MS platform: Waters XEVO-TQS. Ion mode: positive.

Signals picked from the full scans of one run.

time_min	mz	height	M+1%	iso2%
5.01	538.702	5.8e7	-	-
5.01	702.757	5.8e7	-	-
5.01	538.638	5.8e7	-	-
5.01	538.958	5.8e7	-	-
5.01	292.889	5.7e7	-	-
5.01	784.621	5.6e7	-	-
5.01	702.821	5.5e7	-	-
5.01	620.570	5.5e7	-	-
5.01	620.826	5.5e7	-	-
5.01	702.565	5.4e7	-	-
5.01	538.574	5.4e7	-	-
5.01	702.629	5.4e7	-	-
5.01	702.693	5.4e7	-	-
5.01	620.698	5.3e7	-	-
5.01	620.762	5.3e7	-	-
5.01	702.949	5.2e7	-	-
5.01	620.634	5.2e7	-	-
5.01	539.086	5.2e7	-	-
5.01	293.145	5.2e7	-	-
5.01	538.510	5.1e7	-	-
5.01	702.885	5.0e7	-	-
5.01	784.494	5.0e7	-	-
5.01	784.686	5.0e7	-	-
5.01	784.750	5.0e7	-	-
5.01	784.942	5.0e7	-	-
5.01	620.890	5.0e7	-	-
5.01	702.501	4.9e7	-	-
5.01	293.081	4.8e7	-	-
5.01	620.506	4.8e7	-	-
5.01	702.437	4.8e7	-	-
5.01	620.378	4.8e7	-	-
5.01	784.558	4.7e7	-	-
5.01	702.373	4.7e7	-	-
5.01	784.878	4.7e7	-	-
5.01	784.813	4.6e7	-	-
5.01	538.446	4.6e7	-	-
5.01	620.954	4.6e7	-	-
5.01	621.018	4.5e7	-	-
5.01	539.150	4.4e7	-	-
5.01	538.382	4.4e7	-	-
5.01	702.309	4.4e7	-	-
5.01	620.442	4.3e7	-	-
5.01	292.569	4.3e7	-	-
5.01	703.013	4.2e7	-	-
5.01	456.831	3.9e7	-	-
5.01	456.895	3.8e7	-	-
5.01	702.245	3.7e7	-	-
5.01	621.146	3.7e7	-	-
5.01	538.318	3.7e7	-	-
5.01	703.077	3.7e7	-	-
5.01	456.767	3.6e7	-	-
5.01	620.314	3.6e7	-	-
5.01	293.209	3.4e7	-	-
5.01	456.959	3.3e7	-	-
5.01	456.639	3.3e7	-	-
5.01	457.023	3.2e7	-	-
5.01	456.511	3.1e7	-	-
5.01	621.210	2.8e7	-	-
5.01	567.698	2.8e7	-	-
5.01	538.254	2.8e7	-	-
5.01	620.250	2.7e7	-	-
5.01	374.637	2.6e7	-	-
5.01	374.765	2.6e7	-	-
5.01	374.701	2.5e7	-	-
5.01	293.273	2.4e7	-	-
5.06	293.017	5.4e7	-	-
5.06	292.953	5.3e7	-	-
5.06	292.825	5.1e7	-	-
5.06	292.697	4.8e7	-	-
5.06	292.761	4.5e7	-	-
5.06	292.633	4.4e7	-	-
5.06	292.505	3.9e7	-	-
5.06	456.703	3.5e7	-	-
5.06	539.214	3.4e7	-	-
5.06	456.575	3.1e7	-	-
5.06	457.087	2.9e7	-	-
5.06	374.893	2.7e7	-	-
5.11	458.367	1.1e8	-	-
5.11	458.303	1.1e8	-	-
5.11	458.239	1.0e8	-	-
5.11	458.175	1.0e8	-	-
5.11	458.111	1.0e8	-	-
5.11	458.495	9.7e7	-	-
5.11	458.559	9.3e7	-	-
5.11	457.983	8.7e7	-	-
5.11	128.997	7.8e7	-	-
5.11	458.623	7.7e7	-	-
5.11	128.933	7.6e7	-	-
5.11	128.869	7.4e7	-	-
5.11	129.061	7.3e7	-	-
5.11	457.919	7.3e7	-	-
5.11	128.805	7.2e7	-	-
5.11	458.687	6.7e7	-	-
5.11	486.212	6.6e7	-	-
5.11	457.855	6.6e7	-	-
5.11	129.125	6.5e7	-	-
5.11	128.741	6.5e7	-	-
5.11	129.189	6.3e7	-	-
5.11	128.677	5.6e7	-	-
5.11	128.613	5.2e7	-	-
